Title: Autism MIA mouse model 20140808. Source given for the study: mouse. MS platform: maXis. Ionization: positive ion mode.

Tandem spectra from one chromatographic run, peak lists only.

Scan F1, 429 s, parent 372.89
mz,intensity
54.18,22
232.92,22
270.99,21
272.90,25
286.81,25
287.90,22
303.90,21
318.87,24
318.91,21
329.38,22
336.88,27
339.89,24
345.35,21
346.87,34
354.89,100
355.88,67
356.88,44
372.89,32

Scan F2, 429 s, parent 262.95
mz,intensity
133.98,26
173.62,20
174.97,25
182.94,21
198.93,44
208.91,19
214.93,19
216.94,32
220.14,20
226.92,36
230.94,20
234.95,71
235.95,36
244.94,100
245.94,21
251.93,21
258.94,21
262.94,45

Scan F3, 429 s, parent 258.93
mz,intensity
97.96,43
115.97,43
129.01,57
133.98,43
154.96,50
164.97,58
168.56,50
172.97,100
182.98,44
183.00,48
186.92,55
213.92,43
216.93,42
218.96,43
220.91,42
222.93,49
226.41,44
248.94,43

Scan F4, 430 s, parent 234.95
mz,intensity
86.52,16
143.38,19
192.96,19
194.90,16
196.98,18
200.94,17
201.96,16
205.94,16
215.05,17
216.94,50
217.95,17
222.95,17
224.46,18
225.61,18
230.89,16
230.93,32
231.94,16
234.95,100

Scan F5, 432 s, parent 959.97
mz,intensity
173.03,17
697.00,10
751.24,17
773.61,19
778.20,26
804.62,12
818.59,17
837.00,15
857.59,15
863.57,19
865.65,17
877.64,20
892.61,21
893.61,11
926.62,11
959.96,100
960.08,14
960.14,19

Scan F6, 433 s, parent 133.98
mz,intensity
89.47,16
97.47,22
97.96,25
106.97,28
115.97,100
116.97,22
120.92,20
124.97,48
125.47,22
125.97,5
132.00,23
133.98,63

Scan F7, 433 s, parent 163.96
mz,intensity
89.96,20
97.96,32
106.96,34
115.97,54
116.47,23
119.45,22
124.97,36
125.47,22
130.97,19
133.98,100
134.94,23
134.98,20
139.59,21
142.99,33
143.49,21
145.95,26
163.94,23
163.98,22

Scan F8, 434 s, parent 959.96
mz,intensity
334.86,20
670.13,23
712.99,24
765.21,24
767.64,16
792.24,26
830.13,26
830.58,15
852.77,27
862.65,20
874.65,17
890.10,19
901.61,26
920.05,22
944.01,15
957.97,22
959.71,24
959.97,100

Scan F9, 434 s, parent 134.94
mz,intensity
58.81,26
65.87,29
88.95,32
93.97,39
97.96,34
98.47,21
100.46,24
106.96,27
115.97,34
116.58,10
116.93,27
119.95,26
120.17,7
121.94,20
124.97,100
127.58,44
134.95,34
135.01,33

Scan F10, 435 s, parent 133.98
mz,intensity
47.31,14
75.26,14
81.82,16
83.09,15
88.95,17
97.96,30
98.46,15
98.96,18
106.97,36
108.56,13
113.99,20
115.97,43
121.76,18
123.01,23
124.97,88
125.47,26
125.97,17
133.98,100

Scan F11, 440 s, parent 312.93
mz,intensity
134.94,27
214.45,44
258.90,40
263.07,28
264.38,29
270.42,27
272.89,33
272.93,28
273.92,27
276.91,60
279.91,35
286.91,29
290.89,48
294.92,100
299.89,29
299.95,30
308.90,28
312.93,95

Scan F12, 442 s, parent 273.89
mz,intensity
152.96,71
195.93,44
198.93,48
198.96,54
218.99,40
221.92,89
224.95,52
226.78,43
234.95,67
239.00,41
241.96,41
242.92,43
252.42,48
252.96,61
254.93,44
262.92,41
262.95,44
269.91,100
